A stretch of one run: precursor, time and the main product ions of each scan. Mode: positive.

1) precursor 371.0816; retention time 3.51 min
ProductMz	Rel. Int. %
86.0985	4
110.0726	3
119.0907	2
132.9960	5
161.0254	8
177.0559	2
179.0384	2
187.0061	65
188.0085	7
205.0168	100
206.0180	13
207.0126	3
222.0886	2
223.0284	67
224.0349	5
241.0376	20
242.0398	5
259.0459	2
321.0732	4

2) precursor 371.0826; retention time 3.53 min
ProductMz	Rel. Int. %
83.0613	5
84.0449	4
84.0800	5
86.0975	12
132.9971	18
144.0839	4
149.0562	4
151.0081	4
159.0095	5
161.0278	8
166.0704	4
171.1234	4
179.0357	6
180.0459	4
187.0067	96
188.0136	7
191.0068	4
197.0492	7
197.1360	4
205.0170	100
206.0207	9
209.0406	4
212.1290	4
215.0575	4
223.0271	90
224.0316	6
226.0412	4
241.0385	16

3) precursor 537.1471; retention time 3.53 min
ProductMz	Rel. Int. %
86.0971	5
131.1188	5
187.0083	14
192.0685	3
196.1094	5
205.0162	82
206.0197	11
223.0280	100
224.0329	13
241.0377	38
242.0385	6
295.1006	3
300.1370	3
353.0747	4
369.1461	3
371.0794	35
372.0833	10
389.0931	14
443.0058	5
535.3718	4

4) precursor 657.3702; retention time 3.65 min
ProductMz	Rel. Int. %
86.0946	2
102.0585	1
187.1053	2
306.1455	2
499.2089	1
654.3412	3
655.2382	1
657.3662	100

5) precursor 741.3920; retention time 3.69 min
ProductMz	Rel. Int. %
87.0471	2
99.0450	2
514.2356	1
741.3885	100

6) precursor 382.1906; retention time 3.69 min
ProductMz	Rel. Int. %
85.0290	11
166.0921	8
190.0589	9
380.1899	9
382.1885	100

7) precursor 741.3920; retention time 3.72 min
ProductMz	Rel. Int. %
156.0741	2
199.1036	2
334.1500	2
729.2433	2
739.2446	2
741.3905	100

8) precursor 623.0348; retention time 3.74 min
ProductMz	Rel. Int. %
269.9378	5
289.9432	4
331.9548	6
351.9615	5
393.9720	14
413.9743	8
415.9720	11
455.9859	13
457.9864	4
475.9932	17
477.9893	26
478.9833	4
540.0052	72
541.0101	7
558.0165	21
623.0316	100

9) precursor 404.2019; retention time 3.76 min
ProductMz	Rel. Int. %
70.0660	15
82.0652	6
112.0875	9
120.0820	6
144.1012	5
145.1002	6
161.0654	10
180.1076	7
205.0877	5
242.1163	6
292.1160	6
363.1223	7
369.1395	16
381.1339	5
399.1778	5
401.6931	9
404.1987	100

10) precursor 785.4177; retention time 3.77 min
ProductMz	Rel. Int. %
133.0854	6
510.6533	4
524.4058	4
785.4163	100

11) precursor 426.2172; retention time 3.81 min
ProductMz	Rel. Int. %
86.0983	4
89.0601	3
120.0856	3
121.0818	3
137.0573	4
156.0729	5
170.1374	4
175.0867	7
180.1051	4
230.1117	6
249.0988	3
261.0704	4
299.0912	3
303.1374	3
312.1526	3
313.1125	5
349.1802	5
391.1916	3
407.1731	3
423.2077	8
424.1359	3
424.1926	4
424.2448	4
426.2137	100

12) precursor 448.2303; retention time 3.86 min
ProductMz	Rel. Int. %
70.0659	4
72.0797	3
111.0448	3
126.0935	4
133.0886	3
166.0881	3
180.1030	3
245.1870	2
263.1424	3
271.1176	3
285.1847	2
331.1475	2
340.1143	2
393.2151	3
428.1581	3
432.1899	2
437.2352	3
445.2139	4
445.7245	3
446.2187	5
446.3294	2
448.2282	100

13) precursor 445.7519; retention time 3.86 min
ProductMz	Rel. Int. %
89.0598	67
120.0802	70
159.0921	97
168.0982	84
177.1130	64
180.1005	61
202.0838	62
213.1640	82
245.1882	72
249.1083	85
263.1378	86
282.1202	71
305.1497	75
317.1576	89
339.1269	67
345.1911	100
369.2071	69
371.0490	61
389.1311	61
403.4029	60
428.1780	68
444.1727	71
444.2229	74

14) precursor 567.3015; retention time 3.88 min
ProductMz	Rel. Int. %
89.0600	12
116.0704	5
120.0809	8
229.1242	5
303.1657	5
339.1691	11
341.2229	8
371.6536	5
564.2901	19
564.7872	5
565.2928	16
567.2963	100

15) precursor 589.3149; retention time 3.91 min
ProductMz	Rel. Int. %
171.0812	4
239.1542	4
341.2236	3
343.1759	3
362.1701	7
393.2057	6
433.2438	4
491.2261	3
558.0204	4
566.7036	4
586.2718	7
586.8154	8
587.1727	4
589.3109	100

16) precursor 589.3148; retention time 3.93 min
ProductMz	Rel. Int. %
84.0823	3
89.0605	10
116.0708	3
131.0683	4
133.0849	7
177.1100	3
180.0998	4
187.1106	4
219.1455	6
261.1320	3
305.1906	3
306.1672	3
313.1262	3
314.1173	3
314.2275	3
319.1478	3
362.1683	6
375.0931	3
425.2139	4
460.9933	3
466.1877	3
558.0257	4
570.1934	4
586.0467	3
586.3043	11
586.8018	7
587.3018	8
589.3118	100

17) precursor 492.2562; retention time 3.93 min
ProductMz	Rel. Int. %
89.0600	4
137.0602	7
166.0898	3
180.1011	9
189.0521	6
206.0846	6
245.1167	4
261.1317	3
263.1392	3
299.0926	4
300.0956	4
357.1150	4
435.2121	3
437.2386	4
461.0866	4
481.2561	3
489.1580	4
489.2026	3
489.2443	8
490.2484	5
492.2546	100

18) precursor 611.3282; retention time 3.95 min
ProductMz	Rel. Int. %
87.0461	2
89.0597	4
111.0499	2
133.0866	4
177.1129	3
203.1011	1
305.1835	2
306.1154	2
327.1731	1
349.1940	2
435.1817	2
437.2438	3
481.2581	2
495.2491	2
557.2081	1
566.1954	2
600.8404	2
608.2173	3
608.3154	8
608.8157	3
609.1498	2
609.2189	2
609.3290	3
611.3246	100

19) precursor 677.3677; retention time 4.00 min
ProductMz	Rel. Int. %
89.0580	5
131.0710	11
133.0876	11
134.0881	6
177.1099	7
178.1136	7
265.1613	7
327.1948	5
349.1865	8
419.2220	5
438.2477	6
463.1978	5
588.8615	5
646.7192	5
663.3640	9
674.2847	6
674.3546	5
674.8392	8
675.3258	7
675.3688	14
677.3666	100

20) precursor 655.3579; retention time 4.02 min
ProductMz	Rel. Int. %
87.0443	3
89.0603	12
120.0848	3
133.0867	23
153.0552	2
155.0698	3
173.0800	2
177.1110	9
215.1406	3
221.1348	2
239.1492	4
283.1739	4
287.1597	2
305.1632	2
327.2011	3
328.2004	2
331.1770	5
349.1833	3
393.2153	5
437.2355	4
481.2545	2
569.3080	2
652.1975	2
652.2431	2
652.3373	17
652.8484	4
653.3513	2
655.3525	100

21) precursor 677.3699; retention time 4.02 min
ProductMz	Rel. Int. %
80.0545	2
89.0589	3
95.0495	2
133.0853	15
177.1136	7
178.1149	3
180.1025	3
221.1419	3
239.1491	2
261.1276	3
276.0912	2
287.1527	3
349.1847	2
393.2115	3
419.2267	2
437.2330	2
481.2587	3
510.0929	2
547.8096	2
551.3273	2
671.2653	2
674.3567	13
674.8544	8
675.2448	2
675.2825	2
675.3553	7
677.3627	100

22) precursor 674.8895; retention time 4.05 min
ProductMz	Rel. Int. %
73.0288	12
89.0589	59
133.0851	100
153.0505	15
155.0693	18
166.0873	14
177.1143	32
199.1076	14
217.1030	12
283.1759	12
305.1595	28
349.1849	14
358.6680	11
375.2098	18
393.2079	13
437.2339	15
460.4998	11
481.2615	11
503.3015	14
504.2026	11
506.2599	11
542.3207	11
666.3723	18
666.8816	13
667.3700	11
671.2823	10
672.3432	14

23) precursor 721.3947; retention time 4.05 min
ProductMz	Rel. Int. %
89.0591	6
133.0865	18
173.0804	5
177.1112	17
230.1144	5
331.1753	5
345.1801	6
371.2257	6
383.1551	7
440.2123	7
481.2742	5
551.2449	6
718.3736	14
719.2388	6
719.2805	8
721.3933	100

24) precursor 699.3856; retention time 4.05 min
ProductMz	Rel. Int. %
89.0592	12
133.0850	25
137.0610	3
177.1124	9
221.1389	3
287.1461	3
332.1814	3
361.1753	6
371.7074	3
377.1334	4
383.1698	3
393.2104	4
395.1431	4
481.2594	9
506.6653	3
644.0131	4
696.2327	3
696.3614	5
696.8792	9
697.2708	9
697.3680	7
699.3798	100

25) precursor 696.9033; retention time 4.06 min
ProductMz	Rel. Int. %
89.0603	100
133.0853	98
155.0727	51
167.0916	17
177.1109	47
221.1366	27
239.1591	18
243.1224	20
287.1554	18
305.1495	29
349.1810	21
361.1825	23
375.2000	56
395.0720	20
481.2686	51
526.2917	25
569.3192	19
591.8257	19
609.3093	18
610.1571	18
688.3891	34
688.8790	32
689.3841	33
695.2414	20

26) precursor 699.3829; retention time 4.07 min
ProductMz	Rel. Int. %
89.0606	6
133.0853	12
155.0667	2
157.0848	2
166.0904	2
173.0817	1
175.0965	2
177.1126	4
199.0981	1
213.1201	1
239.1533	2
261.1312	2
287.1529	2
303.1669	2
306.1920	1
375.2030	1
393.2060	3
415.2291	1
437.2368	2
481.2773	2
614.3440	2
644.0062	3
688.8863	3
696.2773	2
696.3699	10
696.8702	14
697.3646	3
699.3768	100

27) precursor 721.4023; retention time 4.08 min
ProductMz	Rel. Int. %
87.0431	27
89.0614	88
119.0486	25
133.0843	99
135.0864	21
175.0986	26
177.1123	100
219.1224	31
221.1425	34
261.1347	20
281.1529	33
305.1562	57
305.1846	24
306.1635	34
327.2046	46
328.1121	21
375.2029	34
393.2112	60
447.1969	26
555.2277	22
568.3129	21
710.3988	39
711.4120	26
718.3770	45
718.8824	67
719.3868	60

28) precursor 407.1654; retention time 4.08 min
ProductMz	Rel. Int. %
86.0947	7
108.0482	5
113.0843	5
115.0538	8
116.0548	6
132.0600	8
150.0900	5
151.0990	8
159.0446	8
160.1134	5
169.0302	5
175.0223	6
177.0386	6
180.1010	5
186.0956	6
187.0203	7
193.0360	15
199.0359	5
202.0345	5
202.0649	6
203.0721	6
224.0820	6
231.0482	5
233.0267	100
234.0297	22
235.0415	11
343.1354	6
349.1708	5

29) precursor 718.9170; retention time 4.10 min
ProductMz	Rel. Int. %
89.0598	42
95.0535	12
133.0866	100
175.0857	12
177.1109	48
213.1174	12
239.1512	13
243.1242	22
245.1145	14
261.1324	43
283.1802	10
287.1526	18
305.1530	12
331.1754	14
349.1852	15
360.2300	11
415.2209	12
438.2299	11
481.2596	15
529.1490	12
591.3164	13
710.4036	22
710.9073	24
716.3458	12

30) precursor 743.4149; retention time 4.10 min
ProductMz	Rel. Int. %
89.0605	38
111.0467	19
131.0732	20
133.0862	100
134.0972	17
177.1125	38
199.0967	20
221.1398	30
265.1628	14
283.1761	21
287.1483	13
349.1885	15
371.2291	14
437.2379	16
463.2535	25
481.2592	15
700.8203	14
732.9121	40
740.2940	13
740.4024	36
740.9054	54
741.4090	13

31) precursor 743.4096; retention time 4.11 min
ProductMz	Rel. Int. %
89.0586	14
131.0686	2
133.0862	14
161.1159	2
172.1069	3
173.0760	3
177.1142	8
178.1162	5
243.1245	3
261.1311	5
283.1746	3
305.1599	2
331.1733	3
349.1833	6
375.1943	3
411.1221	2
437.2397	8
463.2583	3
481.2676	4
531.1021	3
732.4104	4
732.9191	4
740.3916	14
740.8964	15
741.2049	3
741.3359	3
741.4252	5
743.4040	100

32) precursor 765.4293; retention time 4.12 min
ProductMz	Rel. Int. %
89.0591	68
133.0864	100
177.1127	96
180.1021	31
215.1402	35
243.1219	34
261.1334	37
269.1443	30
287.1482	48
327.2025	30
331.1739	41
349.1845	37
375.2062	57
415.2564	30
525.2960	34
569.3159	34
635.2026	31
732.2797	32
754.4290	35
754.9325	31
755.4268	37
762.4084	36
762.9335	87
763.4155	42
763.9123	48

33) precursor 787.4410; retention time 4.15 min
ProductMz	Rel. Int. %
89.0621	54
133.0849	70
137.0619	17
177.1121	100
219.1210	30
305.1512	21
327.2068	23
349.1783	18
393.2141	19
397.2404	19
473.2770	17
551.3121	17
569.3162	27
581.4867	20
776.9318	51
784.2953	22
784.4191	52
784.9221	49

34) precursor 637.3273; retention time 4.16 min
ProductMz	Rel. Int. %
180.1000	2
343.1660	38
344.1727	100
345.1767	22
346.1833	2
468.2498	3
469.2577	19
470.2599	7
512.2383	16
513.2403	5
637.3223	38

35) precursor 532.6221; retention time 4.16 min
ProductMz	Rel. Int. %
89.0594	11
124.0793	9
133.0850	23
144.0775	9
177.1137	7
180.1037	8
245.1208	5
262.1284	5
302.1487	6
303.1484	10
305.1566	11
349.1655	6
382.1370	6
410.1851	7
437.2362	15
459.1803	6
471.3190	7
481.2564	10
511.2946	6
512.2881	8
530.2061	6
530.6054	31
530.9442	20
532.6152	100

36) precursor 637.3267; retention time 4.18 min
ProductMz	Rel. Int. %
180.0993	5
333.1356	5
343.1670	35
343.2099	4
344.1735	100
344.2297	4
345.1754	27
346.1837	5
387.2188	4
396.2398	4
459.1373	5
468.2495	4
469.2573	21
472.2198	4
512.2396	25
513.2429	4
637.3206	42

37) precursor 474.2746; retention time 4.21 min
ProductMz	Rel. Int. %
123.0810	5
136.0841	5
166.0960	5
167.0906	6
180.1044	5
182.0929	100
183.0965	17
206.1191	5
272.1393	13
275.9856	5
286.1622	5
300.0598	5
345.1807	11
346.1823	10
355.1790	5
366.1869	5
471.2752	6
474.2734	12

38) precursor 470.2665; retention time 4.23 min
ProductMz	Rel. Int. %
108.0799	3
110.0719	8
126.0920	10
134.0941	4
156.0770	6
166.0841	7
180.1021	4
181.1043	3
182.0936	14
191.0742	4
199.1790	4
267.1482	3
269.1361	3
270.1473	3
272.1375	5
284.1488	3
285.1605	10
286.1642	9
304.1748	3
327.1675	3
329.2052	3
343.1661	11
344.1732	33
345.1810	100
346.1843	19
468.2550	3
468.3018	3
470.2654	25

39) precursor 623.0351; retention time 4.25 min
ProductMz	Rel. Int. %
289.9413	5
331.9545	9
351.9597	6
353.9566	4
373.9648	4
393.9695	14
413.9783	10
415.9724	10
455.9872	15
457.9829	5
475.9958	17
477.9894	36
540.0040	83
541.0101	8
558.0158	32
623.0320	100

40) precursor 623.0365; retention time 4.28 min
ProductMz	Rel. Int. %
289.9445	6
331.9544	7
351.9632	5
393.9713	16
395.9637	4
413.9791	9
415.9720	13
455.9884	14
456.9960	4
457.9858	4
475.9952	18
477.9905	29
540.0068	87
541.0123	9
558.0170	27
623.0323	100

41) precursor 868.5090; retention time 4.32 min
ProductMz	Rel. Int. %
163.0427	3
181.1105	2
210.1081	3
532.2421	6
644.2817	2
846.3332	2
866.4744	3
868.5051	100

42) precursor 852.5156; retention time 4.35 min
ProductMz	Rel. Int. %
89.0581	4
133.0844	7
177.1092	2
850.4998	3
852.5115	100

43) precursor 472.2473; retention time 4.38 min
ProductMz	Rel. Int. %
108.0450	3
123.0420	2
124.0777	6
126.0933	2
180.1017	100
181.1072	11
224.0845	3
252.1070	2
303.1686	13
304.1752	3
345.1402	5
345.1867	3
346.1461	2
347.1624	10
399.1543	3

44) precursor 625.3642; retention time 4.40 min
ProductMz	Rel. Int. %
301.1560	3
343.1655	4
344.1733	10
393.9695	2
455.9887	2
468.2495	32
469.2523	13
470.2567	3
475.9923	2
477.9875	5
540.0068	11
558.0153	4
593.3330	27
594.3373	12
595.3408	3
622.0282	100
623.0311	26

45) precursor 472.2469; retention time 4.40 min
ProductMz	Rel. Int. %
81.0339	2
124.0752	6
140.0686	3
166.0838	3
168.0643	8
180.1021	100
181.1052	15
232.1019	2
303.1731	16
304.1736	5
345.1419	4
347.1610	18
348.1612	3

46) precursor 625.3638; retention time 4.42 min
ProductMz	Rel. Int. %
301.1530	2
343.1634	2
344.1736	6
393.9706	3
415.9738	3
466.2327	2
468.2498	25
469.2535	9
475.9910	2
477.9895	5
540.0064	11
558.0195	4
593.3331	19
594.3378	8
622.0283	100
623.0322	27

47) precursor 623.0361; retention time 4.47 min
ProductMz	Rel. Int. %
289.9451	4
311.9485	4
331.9538	4
343.1698	6
344.1752	7
351.9578	4
353.9549	4
393.9709	13
395.9647	4
413.9779	10
415.9734	14
455.9874	6
457.9867	4
468.2489	24
469.2533	5
475.9963	13
477.9886	27
478.9932	5
540.0059	76
541.0104	13
558.0170	28
593.3323	24
594.3340	8
623.0332	100

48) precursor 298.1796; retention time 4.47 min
ProductMz	Rel. Int. %
83.0865	42
105.0591	16
120.0845	16
124.0738	21
126.0903	100
156.0729	15
166.0873	36
178.0869	26
179.1013	26
180.1016	31
213.1357	27
248.1159	20
272.1513	24
285.1600	82

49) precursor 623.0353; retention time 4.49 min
ProductMz	Rel. Int. %
290.9278	3
301.1564	8
329.1487	4
331.9535	5
343.1650	8
344.1740	24
393.9698	13
413.9783	8
415.9739	7
455.9893	9
466.2351	4
468.2490	72
469.2553	20
475.9948	13
477.9915	24
540.0068	77
541.0128	9
558.0190	17
593.3322	58
594.3370	16
595.3361	4
623.0320	100

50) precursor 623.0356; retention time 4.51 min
ProductMz	Rel. Int. %
301.1537	7
331.9544	7
343.1660	4
344.1732	14
353.9579	4
393.9708	11
413.9775	7
415.9734	8
455.9856	14
468.2509	47
469.2528	13
475.9959	10
477.9903	23
540.0051	74
541.0094	6
558.0164	22
593.3332	33
594.3398	10
623.0311	100

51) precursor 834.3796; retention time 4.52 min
ProductMz	Rel. Int. %
180.1013	100
181.1051	10
303.1692	7
304.1662	3
305.1859	22
309.0034	3
431.2789	3
528.1801	4
530.1990	26
531.2017	11
532.2097	3

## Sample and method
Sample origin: Homo sapiens
Acquired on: maXis
Sample: clinical group: ulcerative colitis; material: feces
Title: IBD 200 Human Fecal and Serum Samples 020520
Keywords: human, fecal, IBD
